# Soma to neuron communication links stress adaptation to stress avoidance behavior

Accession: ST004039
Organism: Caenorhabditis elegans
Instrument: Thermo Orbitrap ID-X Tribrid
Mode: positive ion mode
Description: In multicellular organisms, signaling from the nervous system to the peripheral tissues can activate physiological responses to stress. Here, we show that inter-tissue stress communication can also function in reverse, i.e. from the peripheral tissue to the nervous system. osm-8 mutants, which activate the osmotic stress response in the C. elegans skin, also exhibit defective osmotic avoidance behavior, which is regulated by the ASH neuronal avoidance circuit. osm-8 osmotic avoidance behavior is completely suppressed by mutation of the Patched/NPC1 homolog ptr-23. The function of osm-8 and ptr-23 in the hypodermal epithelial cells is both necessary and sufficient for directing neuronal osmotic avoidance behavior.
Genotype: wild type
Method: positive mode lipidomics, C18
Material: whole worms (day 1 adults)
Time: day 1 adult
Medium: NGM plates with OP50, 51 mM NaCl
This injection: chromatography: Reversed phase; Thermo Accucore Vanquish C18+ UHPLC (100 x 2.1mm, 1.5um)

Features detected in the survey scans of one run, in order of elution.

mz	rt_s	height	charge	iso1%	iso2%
786.5385	787	3.7e5	-	-	-
760.6303	787	3.0e5	1	33	-
803.5924	787	1.7e5	2	110	-
786.6485	788	1.0e6	1	46	-
786.6385	788	7.3e5	1	74	-
1460.0687	788	3.6e5	1	91	49
785.0839	788	1.8e5	-	-	-
794.5902	791	1.6e6	1	60	15
786.5633	791	1.2e6	-	-	-
873.7061	791	3.4e5	1	55	17
777.5655	791	2.9e5	1	54	-
605.5502	791	2.8e5	1	46	-
903.7145	791	2.1e5	1	56	-
1190.3884	791	2.1e5	2	121	-
787.5424	791	2.0e5	-	-	-
824.5586	791	1.9e5	1	58	-
467.4822	791	1.5e5	1	40	-
718.5383	793	1.1e6	1	49	-
786.6746	793	2.2e5	1	35	-
449.4718	793	1.9e5	1	45	-
797.5907	794	4.3e5	2	105	-
768.5533	794	3.8e5	1	45	-
887.7198	794	1.9e5	-	-	-
712.5269	794	1.7e5	-	-	-
644.5249	796	2.7e5	1	39	-
1461.0719	800	3.6e5	-	-	-
1472.0688	800	3.2e5	1	86	41
733.5487	800	2.1e5	-	-	-
1478.1163	800	1.9e5	1	97	49
692.5226	802	1.4e6	1	38	9
726.5433	802	1.0e6	1	42	12
752.5206	802	3.5e5	1	54	-
820.6217	802	2.4e5	1	61	-
782.6042	802	1.9e5	1	63	-
793.6428	803	1.4e6	1	50	13
594.5094	803	2.3e5	1	35	-
257.1384	803	1.7e5	-	-	-
413.2663	807	4.8e5	1	22	-
787.6295	807	2.9e5	1	52	-
360.2382	807	2.4e5	-	-	-
858.5978	807	1.8e5	1	59	-
446.3113	807	1.5e5	-	-	-
748.5855	808	1.4e6	1	43	11
764.5592	808	1.2e6	1	52	12
816.5878	808	7.5e5	1	45	15
852.6588	808	3.7e5	1	51	-
448.2906	808	2.9e5	1	25	-
788.5811	808	2.1e5	1	51	-
432.2957	808	2.0e5	-	-	-
802.5357	808	2.0e5	1	62	-
805.6069	808	1.8e5	1	40	-
364.2331	810	4.0e5	1	16	-
390.2488	810	3.9e5	1	19	-
420.2593	810	3.7e5	1	21	-
404.2644	810	3.3e5	1	25	-
464.2855	810	2.7e5	-	-	-
306.1912	810	2.6e5	-	-	-
304.1755	810	2.0e5	-	-	-
434.2749	810	1.9e5	-	-	-
300.1806	810	1.9e5	-	-	-
288.1806	810	1.8e5	-	-	-
406.2800	810	1.8e5	-	-	-
478.3012	810	1.7e5	-	-	-
422.2750	810	1.7e5	-	-	-
404.2280	810	1.7e5	-	-	-
460.2906	810	1.7e5	-	-	-
418.2800	810	1.6e5	-	-	-
833.6380	810	1.6e5	-	-	-
436.3422	811	7.9e5	1	29	-
318.1912	811	5.9e5	1	18	-
346.2225	811	4.9e5	1	15	-
406.2436	811	4.2e5	1	21	-
832.5826	811	3.9e5	1	61	-
632.5252	811	3.7e5	1	48	-
350.2174	811	3.4e5	-	-	-
334.2226	811	3.3e5	-	-	-
408.2594	811	3.2e5	1	19	-
806.5676	811	3.2e5	1	55	-
302.1963	811	2.7e5	-	-	-
392.2645	811	2.3e5	-	-	-
352.2331	811	2.2e5	-	-	-
842.6380	811	2.2e5	1	48	-
348.2382	811	2.1e5	-	-	-
402.2488	811	2.0e5	-	-	-
388.2695	811	2.0e5	-	-	-
538.5197	811	1.8e5	-	-	-
290.1963	811	1.7e5	-	-	-
432.2592	811	1.7e5	-	-	-
378.2487	811	1.6e5	-	-	-
330.2276	811	1.6e5	-	-	-
386.2539	811	1.5e5	-	-	-
506.3326	811	1.5e5	-	-	-
784.5854	813	1.8e6	1	54	-
738.5436	813	6.7e5	1	46	-
868.6537	813	2.8e5	1	60	-
700.5280	813	2.1e5	1	41	-
374.2538	813	2.0e5	-	-	-
344.2069	813	1.8e5	-	-	-
462.3063	813	1.8e5	-	-	-
446.2750	813	1.6e5	-	-	-
